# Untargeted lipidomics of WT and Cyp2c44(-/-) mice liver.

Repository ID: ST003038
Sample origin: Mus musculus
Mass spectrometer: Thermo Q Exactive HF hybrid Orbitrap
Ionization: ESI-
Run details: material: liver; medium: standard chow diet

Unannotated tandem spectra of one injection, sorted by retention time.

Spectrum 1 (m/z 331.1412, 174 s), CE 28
Mz <- c(59.014, 87.009, 111.045, 112.986, 169.088, 213.941, 213.964, 217.204, 285.133, 293.352, 300.969, 331.139)
I <- c(787, 984, 443, 999, 414, 660, 815, 348, 357, 361, 702, 512)

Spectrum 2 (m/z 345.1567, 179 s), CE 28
Mz <- c(57.035, 68.005, 73.029, 87.009, 97.066, 99.925, 112.986, 113.061, 213.990, 252.020, 345.157)
I <- c(446, 254, 349, 596, 453, 287, 460, 433, 823, 268, 999)

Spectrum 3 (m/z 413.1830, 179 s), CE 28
Mz <- c(53.002, 59.014, 65.929, 83.050, 99.926, 100.934, 112.986, 130.888, 217.276, 300.954)
I <- c(259, 734, 265, 329, 999, 675, 813, 248, 641, 348)

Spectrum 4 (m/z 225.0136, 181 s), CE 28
Mz <- c(57.035, 68.995, 71.050, 87.009, 112.986, 137.098, 163.114, 179.056, 181.123, 207.103, 217.259)
I <- c(20, 302, 21, 46, 999, 38, 34, 34, 49, 45, 43)

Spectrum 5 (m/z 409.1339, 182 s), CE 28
Mz <- c(99.926, 100.934, 103.868, 115.921, 116.929, 158.979, 215.985, 217.261, 229.925, 365.306, 409.132)
I <- c(480, 430, 115, 212, 767, 219, 119, 160, 104, 296, 999)

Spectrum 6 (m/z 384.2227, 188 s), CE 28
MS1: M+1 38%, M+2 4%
Mz <- c(59.014, 76.085, 79.957, 80.965, 94.115, 99.926, 106.981, 112.986, 136.179, 180.780, 384.223)
I <- c(23, 17, 33, 18, 19, 39, 21, 50, 20, 20, 999)

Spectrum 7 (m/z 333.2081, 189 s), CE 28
Mz <- c(57.035, 59.014, 71.050, 112.986, 188.899, 214.053, 225.099, 287.114, 300.966, 333.204)
I <- c(424, 297, 440, 324, 275, 833, 258, 261, 548, 999)

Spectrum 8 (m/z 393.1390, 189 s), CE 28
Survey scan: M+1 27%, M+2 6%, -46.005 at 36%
Mz <- c(57.035, 64.937, 99.926, 100.934, 115.921, 116.929, 289.181, 300.967, 325.238, 375.127, 389.103, 393.138)
I <- c(143, 127, 670, 319, 270, 838, 204, 230, 208, 607, 123, 999)

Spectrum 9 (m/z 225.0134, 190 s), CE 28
Mz <- c(54.995, 59.014, 68.995, 87.009, 112.986, 137.097, 163.113, 179.056, 181.088, 181.125, 207.102, 217.199)
I <- c(21, 31, 279, 31, 999, 51, 33, 30, 28, 30, 73, 37)

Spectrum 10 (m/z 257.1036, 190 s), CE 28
Mz <- c(57.035, 57.993, 59.014, 87.009, 97.066, 99.046, 99.926, 100.934, 111.046, 116.929, 127.077, 137.060, 139.076, 143.893, 153.092, 155.072, 171.104, 195.175, 197.082, 198.865, 221.844, 239.093, 239.167)
I <- c(751, 290, 999, 907, 455, 295, 294, 354, 265, 689, 280, 435, 259, 251, 770, 336, 286, 349, 653, 454, 336, 321, 455)

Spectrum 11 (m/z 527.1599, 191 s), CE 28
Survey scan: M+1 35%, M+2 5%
Mz <- c(50.962, 68.995, 99.925, 100.934, 112.978, 112.986, 115.921, 116.929, 158.976, 185.156, 300.946, 300.979)
I <- c(102, 140, 114, 895, 101, 539, 503, 144, 999, 99, 138, 177)

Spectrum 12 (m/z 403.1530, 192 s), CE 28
Mz <- c(53.955, 57.035, 68.995, 100.933, 112.986, 300.970, 367.249)
I <- c(228, 234, 316, 353, 999, 275, 392)

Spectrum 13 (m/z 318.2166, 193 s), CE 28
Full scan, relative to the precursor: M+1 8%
Mz <- c(68.000, 112.049, 177.086, 207.139, 208.143, 217.078, 256.212, 265.932, 318.217)
I <- c(211, 183, 156, 289, 279, 333, 178, 185, 999)

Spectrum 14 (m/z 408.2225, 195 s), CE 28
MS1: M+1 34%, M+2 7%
Mz <- c(61.988, 79.957, 99.926, 116.929, 215.270, 264.322, 300.956, 335.722, 365.308, 408.222)
I <- c(46, 57, 32, 35, 58, 27, 44, 26, 43, 999)

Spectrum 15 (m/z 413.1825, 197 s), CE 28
Mz <- c(57.035, 59.014, 68.000, 68.995, 99.045, 100.934, 112.986, 116.929, 215.046, 300.971, 358.079)
I <- c(388, 422, 321, 468, 350, 367, 999, 401, 974, 481, 361)

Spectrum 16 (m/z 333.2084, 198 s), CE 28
Mz <- c(57.035, 59.014, 61.988, 71.049, 85.029, 87.009, 97.067, 112.986, 287.114, 300.966, 333.204)
I <- c(432, 534, 380, 667, 962, 463, 481, 423, 681, 429, 999)

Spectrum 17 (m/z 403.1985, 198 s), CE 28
Mz <- c(57.035, 59.014, 64.936, 87.009, 111.073, 112.986, 156.130, 255.073, 300.975, 327.069, 357.193, 367.252, 387.029, 398.262, 403.199)
I <- c(391, 474, 360, 709, 288, 781, 328, 419, 390, 312, 410, 381, 354, 344, 999)

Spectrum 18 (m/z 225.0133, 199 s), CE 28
Mz <- c(56.073, 57.035, 68.995, 71.049, 87.009, 112.986, 137.097, 163.113, 181.122, 181.160, 207.103, 210.002, 214.046)
I <- c(21, 27, 325, 22, 25, 999, 39, 26, 34, 28, 43, 20, 70)

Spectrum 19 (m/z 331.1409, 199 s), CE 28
Mz <- c(59.014, 87.009, 99.046, 111.045, 112.986, 285.135)
I <- c(999, 721, 690, 449, 668, 469)

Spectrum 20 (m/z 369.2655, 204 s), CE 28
Mz <- c(59.014, 87.009, 94.115, 99.926, 112.986, 116.929, 300.954, 311.225, 323.261, 351.252, 369.260)
I <- c(75, 114, 48, 58, 50, 86, 86, 67, 96, 74, 999)

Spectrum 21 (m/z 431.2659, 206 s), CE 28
Mz <- c(57.035, 61.988, 68.995, 87.009, 97.066, 100.934, 112.986, 214.250, 214.274, 300.963)
I <- c(330, 277, 393, 369, 282, 309, 999, 453, 426, 503)

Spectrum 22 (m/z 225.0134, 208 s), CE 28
Mz <- c(57.035, 59.014, 68.995, 69.034, 71.050, 87.009, 93.105, 112.986, 126.133, 137.097, 163.113, 171.034, 181.160, 197.118, 207.102, 212.021, 213.757, 214.237)
I <- c(48, 25, 362, 23, 40, 28, 23, 999, 23, 85, 44, 24, 33, 25, 50, 22, 104, 23)

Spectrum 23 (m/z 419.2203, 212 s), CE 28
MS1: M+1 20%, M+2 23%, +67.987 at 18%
Mz <- c(51.078, 57.035, 61.988, 97.066, 126.131, 133.060, 272.017, 283.994)
I <- c(512, 999, 926, 744, 556, 551, 531, 552)

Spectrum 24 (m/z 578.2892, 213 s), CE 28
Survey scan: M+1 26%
Mz <- c(61.988, 78.959, 112.986, 152.996, 158.977, 177.909, 250.048, 283.243, 300.966, 327.235, 372.940, 409.270, 441.670, 517.052, 559.950, 578.289)
I <- c(213, 101, 47, 999, 51, 38, 65, 153, 85, 198, 48, 37, 43, 37, 43, 895)

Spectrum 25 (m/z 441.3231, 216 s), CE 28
Mz <- c(57.035, 59.014, 61.988, 68.995, 73.029, 87.009, 96.889, 99.926, 100.934, 112.986, 115.921, 116.929, 137.097, 269.212, 300.962, 395.832, 423.315, 441.328)
I <- c(130, 244, 161, 137, 141, 198, 95, 154, 128, 315, 134, 150, 85, 211, 173, 92, 105, 999)

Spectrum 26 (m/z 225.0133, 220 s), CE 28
Mz <- c(57.035, 68.995, 71.050, 87.009, 112.986, 118.089, 137.097, 150.063, 163.113, 179.057, 181.124, 207.103)
I <- c(29, 273, 25, 25, 999, 21, 45, 23, 29, 36, 36, 22)

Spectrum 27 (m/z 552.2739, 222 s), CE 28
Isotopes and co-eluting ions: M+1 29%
Mz <- c(59.014, 61.988, 68.995, 84.083, 112.986, 128.936, 152.996, 283.243, 300.980, 327.234, 552.274)
I <- c(94, 253, 54, 46, 136, 48, 114, 138, 61, 505, 999)

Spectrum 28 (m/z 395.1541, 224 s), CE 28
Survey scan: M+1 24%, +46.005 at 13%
Mz <- c(59.014, 84.939, 99.926, 100.934, 115.921, 116.929, 117.929, 199.008, 214.119, 280.839, 300.961, 320.072, 333.152, 341.121, 359.133, 373.112, 374.116, 377.144, 378.147, 391.124, 395.154)
I <- c(32, 103, 550, 539, 295, 999, 36, 39, 73, 29, 72, 89, 51, 38, 92, 90, 32, 461, 73, 117, 951)

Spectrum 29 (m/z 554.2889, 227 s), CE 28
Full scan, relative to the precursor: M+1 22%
Mz <- c(59.014, 61.988, 78.959, 112.986, 125.097, 152.996, 156.958, 158.976, 205.196, 250.049, 259.244, 300.960, 303.234, 554.289)
I <- c(45, 170, 72, 43, 31, 999, 31, 35, 29, 89, 45, 55, 539, 823)

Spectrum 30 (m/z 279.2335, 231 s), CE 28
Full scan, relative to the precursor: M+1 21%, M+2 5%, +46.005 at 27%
Mz <- c(160.939, 279.233)
I <- c(13, 999)

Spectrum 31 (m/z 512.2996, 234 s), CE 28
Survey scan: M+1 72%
Mz <- c(57.035, 59.014, 67.893, 72.898, 112.986, 227.202, 300.958, 315.235, 422.989, 452.279, 510.278)
I <- c(127, 154, 98, 108, 150, 999, 634, 134, 96, 772, 117)

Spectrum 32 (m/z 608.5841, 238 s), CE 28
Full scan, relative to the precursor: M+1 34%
Mz <- c(57.035, 68.995, 87.009, 97.066, 112.986, 136.983, 294.217)
I <- c(280, 340, 304, 303, 999, 272, 411)

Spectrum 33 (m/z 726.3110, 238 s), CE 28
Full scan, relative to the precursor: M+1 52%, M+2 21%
Mz <- c(57.035, 68.995, 97.066, 100.934, 101.934, 101.976, 102.989, 112.986, 114.989, 115.921, 130.984, 131.985, 158.978, 159.066, 159.980, 200.011, 267.049, 281.273, 300.976, 668.135)
I <- c(29, 22, 38, 260, 28, 24, 59, 41, 67, 185, 467, 34, 999, 54, 44, 26, 28, 22, 41, 26)

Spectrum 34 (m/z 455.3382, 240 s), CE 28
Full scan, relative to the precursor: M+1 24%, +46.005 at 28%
Mz <- c(57.035, 59.014, 69.999, 73.029, 84.009, 87.009, 99.009, 112.986, 113.061, 145.818, 277.123, 283.229, 393.338, 395.319, 437.328, 455.341)
I <- c(197, 400, 75, 84, 117, 158, 96, 115, 100, 57, 122, 84, 162, 98, 65, 999)

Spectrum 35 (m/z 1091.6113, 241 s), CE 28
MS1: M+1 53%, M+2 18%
Mz <- c(78.959, 214.049, 229.196, 283.243, 327.234, 328.236, 524.279, 525.282)
I <- c(24, 63, 29, 143, 313, 28, 999, 96)

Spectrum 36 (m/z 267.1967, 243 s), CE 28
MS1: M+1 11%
Mz <- c(59.014, 267.197)
I <- c(999, 693)

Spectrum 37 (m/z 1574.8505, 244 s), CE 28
Mz <- c(138.746, 214.049, 220.771, 283.243, 300.963, 327.234, 479.234, 524.279, 525.284, 848.061, 926.787)
I <- c(38, 70, 45, 229, 136, 340, 42, 999, 63, 41, 42)

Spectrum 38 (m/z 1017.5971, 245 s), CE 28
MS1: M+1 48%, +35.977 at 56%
Mz <- c(78.959, 140.012, 213.877, 214.049, 229.195, 283.244, 300.968, 327.234, 328.237, 524.279, 525.283)
I <- c(23, 21, 29, 67, 23, 157, 29, 316, 35, 999, 100)

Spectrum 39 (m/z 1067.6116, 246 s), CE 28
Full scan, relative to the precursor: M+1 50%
Mz <- c(78.959, 140.012, 214.049, 229.196, 283.244, 327.234, 328.237, 524.279, 525.282)
I <- c(23, 20, 57, 31, 175, 287, 21, 999, 94)

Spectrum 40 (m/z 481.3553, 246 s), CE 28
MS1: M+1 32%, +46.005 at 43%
Mz <- c(57.035, 59.014, 61.988, 78.959, 87.009, 130.085, 152.996, 207.199, 214.835, 221.123, 300.011, 300.974, 395.318, 396.323, 419.355, 435.350, 437.364, 463.343, 481.360)
I <- c(90, 118, 50, 76, 100, 45, 158, 43, 165, 48, 42, 62, 59, 49, 67, 85, 46, 58, 999)
